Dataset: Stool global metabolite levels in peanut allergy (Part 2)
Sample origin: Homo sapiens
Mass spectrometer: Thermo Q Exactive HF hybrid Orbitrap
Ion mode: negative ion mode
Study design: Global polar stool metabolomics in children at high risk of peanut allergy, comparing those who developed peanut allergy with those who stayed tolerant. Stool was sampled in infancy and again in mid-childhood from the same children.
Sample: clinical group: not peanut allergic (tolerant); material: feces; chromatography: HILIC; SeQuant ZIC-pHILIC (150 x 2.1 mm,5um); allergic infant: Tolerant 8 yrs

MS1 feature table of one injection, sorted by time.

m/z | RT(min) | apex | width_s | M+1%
121.0289 | 5.73 | 9.2e4 | 21 | -
239.0673 | 5.73 | 6.0e4 | 30 | -
182.0928 | 5.73 | 5.4e4 | 24 | -
183.0290 | 5.73 | 4.9e4 | 17 | -
92.0204 | 5.73 | 4.5e4 | 17 | -
159.0486 | 5.73 | 4.3e4 | 13 | -
111.0398 | 5.75 | 3.2e5 | 9 | -
228.0874 | 5.75 | 1.7e5 | 41 | -
159.0295 | 5.75 | 1.7e5 | 20 | -
211.0833 | 5.75 | 1.6e5 | 27 | -
225.0884 | 5.75 | 9.2e4 | 27 | -
257.0779 | 5.75 | 8.6e4 | 28 | -
167.0452 | 5.75 | 8.4e4 | 16 | -
182.0935 | 5.75 | 6.8e4 | 18 | -
196.0617 | 5.75 | 6.5e4 | 15 | -
172.0609 | 5.75 | 6.1e4 | 22 | -
192.0672 | 5.75 | 5.8e4 | 16 | -
143.0346 | 5.75 | 5.8e4 | 14 | -
164.9858 | 5.75 | 5.6e4 | 16 | -
101.0235 | 5.75 | 5.4e4 | 25 | -
107.0492 | 5.75 | 5.2e4 | 12 | -
171.0293 | 5.75 | 5.2e4 | 31 | -
151.0395 | 5.75 | 5.0e4 | 21 | -
127.0395 | 5.75 | 5.0e4 | 28 | -
161.0815 | 5.75 | 4.6e4 | 25 | -
196.0725 | 5.75 | 4.6e4 | 21 | -
87.0294 | 5.78 | 3.1e5 | 13 | -
126.9965 | 5.78 | 2.1e5 | 13 | -
285.0552 | 5.78 | 1.9e5 | 24 | -
143.1072 | 5.78 | 9.4e4 | 39 | -
167.0459 | 5.78 | 8.9e4 | 29 | -
104.0423 | 5.78 | 8.2e4 | 25 | -
124.0398 | 5.78 | 8.1e4 | 9 | -
237.0992 | 5.78 | 7.6e4 | 28 | -
267.1463 | 5.78 | 6.5e4 | 32 | -
216.0873 | 5.78 | 5.2e4 | 33 | -
213.0626 | 5.78 | 5.1e4 | 18 | -
219.0807 | 5.78 | 5.1e4 | 42 | -
213.0633 | 5.78 | 4.9e4 | 13 | -
123.9013 | 5.78 | 4.5e4 | 25 | -
119.0166 | 5.80 | 2.9e5 | 18 | -
151.0122 | 5.80 | 9.6e4 | 16 | -
91.0545 | 5.80 | 7.8e4 | 14 | -
229.1082 | 5.80 | 4.3e4 | 29 | -
145.7511 | 5.82 | 5.2e4 | 25 | -
112.0163 | 5.85 | 1.1e5 | 13 | -
132.0739 | 5.85 | 9.5e4 | 11 | -
318.1669 | 5.85 | 9.2e4 | 37 | -
103.0576 | 5.85 | 8.6e4 | 9 | -
129.0552 | 5.85 | 6.6e4 | 20 | -
187.0800 | 5.85 | 6.2e4 | 12 | -
164.9863 | 5.85 | 4.5e4 | 8 | -
186.0408 | 5.85 | 4.5e4 | 16 | -
231.0507 | 5.87 | 1.2e5 | 22 | -
210.0406 | 5.87 | 1.1e5 | 19 | -
230.0669 | 5.87 | 6.3e4 | 19 | -
358.1985 | 5.87 | 6.3e4 | 42 | -
325.0067 | 5.87 | 6.1e4 | 19 | -
134.0464 | 5.87 | 6.0e4 | 8 | -
186.0399 | 5.87 | 5.4e4 | 26 | -
153.0665 | 5.87 | 5.2e4 | 36 | -
128.0346 | 5.87 | 5.2e4 | 24 | -
195.0028 | 5.87 | 5.1e4 | 11 | -
112.0398 | 5.87 | 4.8e4 | 15 | -
153.0189 | 5.90 | 2.2e5 | 16 | -
311.1250 | 5.90 | 1.4e5 | 32 | -
207.0870 | 5.90 | 1.2e5 | 18 | -
143.1070 | 5.90 | 9.9e4 | 11 | -
168.0662 | 5.90 | 9.7e4 | 32 | -
243.1145 | 5.90 | 9.1e4 | 43 | -
132.0658 | 5.90 | 7.5e4 | 7 | -
146.4231 | 5.90 | 7.2e4 | 14 | 37
166.0441 | 5.90 | 6.3e4 | 15 | -
349.0927 | 5.90 | 6.2e4 | 24 | -
227.1034 | 5.90 | 6.2e4 | 43 | -
124.0399 | 5.90 | 5.9e4 | 6 | -
138.0191 | 5.90 | 5.9e4 | 17 | -
116.0708 | 5.90 | 5.5e4 | 25 | -
94.0290 | 5.90 | 5.2e4 | 19 | -
185.0644 | 5.90 | 5.0e4 | 15 | -
173.0818 | 5.90 | 4.9e4 | 30 | -
170.0944 | 5.90 | 4.4e4 | 16 | -
110.9983 | 5.93 | 2.8e5 | 7 | -
173.0524 | 5.93 | 1.0e5 | 10 | -
113.0234 | 5.93 | 9.5e4 | 22 | -
130.0868 | 5.93 | 9.2e4 | 16 | -
103.0582 | 5.95 | 7.7e4 | 19 | -
176.0381 | 5.95 | 7.3e4 | 27 | -
151.9839 | 5.95 | 4.8e4 | 10 | -
122.0242 | 5.97 | 1.0e5 | 10 | -
160.4268 | 5.97 | 8.6e4 | 16 | -
219.1310 | 5.97 | 7.0e4 | 30 | -
129.0551 | 5.97 | 5.1e4 | 7 | -
183.0656 | 5.97 | 5.1e4 | 16 | -
347.1137 | 5.99 | 3.0e5 | 24 | 19
117.0550 | 5.99 | 2.0e5 | 13 | -
206.0489 | 5.99 | 1.6e5 | 25 | -
144.9750 | 5.99 | 1.5e5 | 45 | -
135.0447 | 5.99 | 1.5e5 | 17 | -
226.0718 | 5.99 | 1.4e5 | 45 | 15
105.0007 | 5.99 | 1.1e5 | 16 | -
121.0288 | 5.99 | 9.5e4 | 29 | -
132.0661 | 5.99 | 9.1e4 | 11 | -
187.0802 | 5.99 | 8.7e4 | 24 | -
160.0611 | 6.01 | 3.0e5 | 21 | -
100.9848 | 6.01 | 2.7e5 | 49 | -
114.5694 | 6.01 | 1.2e5 | 22 | -
176.0386 | 6.01 | 8.1e4 | 21 | -
234.0980 | 6.01 | 4.6e4 | 19 | -
105.0008 | 6.04 | 1.1e5 | 7 | -
178.0503 | 6.04 | 1.0e5 | 19 | -
173.0527 | 6.04 | 9.9e4 | 11 | -
145.7511 | 6.04 | 6.4e4 | 24 | -
144.0451 | 6.04 | 6.3e4 | 16 | -
136.0191 | 6.04 | 6.1e4 | 13 | -
188.1116 | 6.04 | 4.3e4 | 23 | -
119.0165 | 6.06 | 1.6e5 | 11 | -
115.0393 | 6.06 | 1.4e5 | 10 | -
172.0610 | 6.06 | 1.1e5 | 23 | -
160.4271 | 6.06 | 9.3e4 | 9 | 39
178.0508 | 6.06 | 9.1e4 | 23 | -
200.0930 | 6.06 | 8.7e4 | 32 | -
113.0237 | 6.06 | 7.1e4 | 13 | -
131.0976 | 6.06 | 5.3e4 | 18 | -
157.0141 | 6.06 | 5.1e4 | 9 | -
320.1980 | 6.06 | 4.9e4 | 27 | -
329.1837 | 6.06 | 4.7e4 | 26 | -
262.1296 | 6.09 | 2.4e5 | 36 | 13
132.0119 | 6.09 | 2.3e5 | 20 | -
134.0465 | 6.09 | 1.7e5 | 17 | -
200.0921 | 6.09 | 1.1e5 | 29 | -
157.1230 | 6.09 | 1.1e5 | 36 | -
90.9701 | 6.09 | 1.1e5 | 25 | -
187.0608 | 6.09 | 1.0e5 | 47 | -
151.9841 | 6.09 | 9.0e4 | 13 | -
159.0659 | 6.09 | 7.9e4 | 20 | -
267.0733 | 6.09 | 7.8e4 | 20 | -
128.0347 | 6.09 | 6.2e4 | 11 | -
227.0558 | 6.09 | 5.9e4 | 25 | -
259.1813 | 6.09 | 5.8e4 | 34 | -
303.1094 | 6.09 | 5.2e4 | 9 | -
204.0331 | 6.09 | 4.7e4 | 25 | -
424.1914 | 6.12 | 2.2e5 | 32 | 23
73.0394 | 6.12 | 1.7e5 | 6 | -
172.0613 | 6.12 | 1.0e5 | 24 | -
130.0867 | 6.12 | 9.9e4 | 10 | -
257.0666 | 6.12 | 8.9e4 | 48 | -
131.0432 | 6.12 | 5.6e4 | 11 | -
263.0774 | 6.12 | 5.5e4 | 34 | -
102.0633 | 6.12 | 5.3e4 | 34 | -
185.0218 | 6.12 | 4.8e4 | 14 | -
129.0550 | 6.12 | 4.7e4 | 13 | -
166.0539 | 6.14 | 1.7e5 | 64 | -
142.0503 | 6.14 | 1.6e5 | 10 | -
177.0222 | 6.14 | 1.5e5 | 21 | -
187.0806 | 6.14 | 8.0e4 | 10 | -
343.1508 | 6.14 | 5.4e4 | 44 | -
144.0450 | 6.14 | 5.0e4 | 10 | -
186.0649 | 6.14 | 4.8e4 | 10 | -
266.0896 | 6.16 | 4.4e4 | 21 | -
186.0711 | 6.18 | 1.4e5 | 21 | -
136.0193 | 6.18 | 1.2e5 | 23 | -
155.0011 | 6.18 | 6.6e4 | 15 | -
189.0389 | 6.18 | 6.4e4 | 17 | -
91.0545 | 6.18 | 6.3e4 | 21 | -
289.0565 | 6.20 | 2.5e5 | 20 | 13
255.0986 | 6.20 | 8.1e4 | 24 | -
175.0244 | 6.20 | 7.6e4 | 20 | -
243.0511 | 6.20 | 7.3e4 | 20 | -
207.0496 | 6.20 | 7.1e4 | 17 | -
219.0508 | 6.20 | 6.9e4 | 20 | -
154.0871 | 6.20 | 6.6e4 | 5 | -
139.0507 | 6.20 | 5.2e4 | 13 | -
206.9965 | 6.20 | 4.8e4 | 14 | -
121.0399 | 6.20 | 4.7e4 | 11 | -
243.0445 | 6.20 | 4.4e4 | 22 | -
113.0600 | 6.23 | 2.5e5 | 12 | -
373.1767 | 6.23 | 1.5e5 | 31 | 22
135.0446 | 6.23 | 1.1e5 | 20 | -
130.0868 | 6.23 | 8.0e4 | 20 | -
110.9750 | 6.23 | 7.5e4 | 14 | -
156.0664 | 6.23 | 7.5e4 | 18 | -
128.0346 | 6.23 | 6.5e4 | 35 | -
73.0056 | 6.23 | 5.9e4 | 8 | -
349.1404 | 6.23 | 5.0e4 | 25 | -
125.0350 | 6.25 | 3.2e5 | 9 | -
113.0598 | 6.25 | 3.0e5 | 31 | -
202.0717 | 6.25 | 1.9e5 | 37 | -
119.0166 | 6.25 | 1.3e5 | 34 | -
136.0194 | 6.25 | 9.2e4 | 9 | -
165.0414 | 6.25 | 8.8e4 | 6 | -
349.0775 | 6.25 | 7.5e4 | 19 | -
121.0401 | 6.25 | 7.2e4 | 9 | -
218.1608 | 6.25 | 6.7e4 | 20 | -
155.0016 | 6.25 | 6.1e4 | 14 | -
168.0409 | 6.25 | 5.2e4 | 11 | -
346.1295 | 6.28 | 1.5e5 | 23 | 18
93.0336 | 6.28 | 1.1e5 | 18 | -
166.0334 | 6.28 | 8.7e4 | 18 | -
88.0393 | 6.28 | 6.3e4 | 22 | -
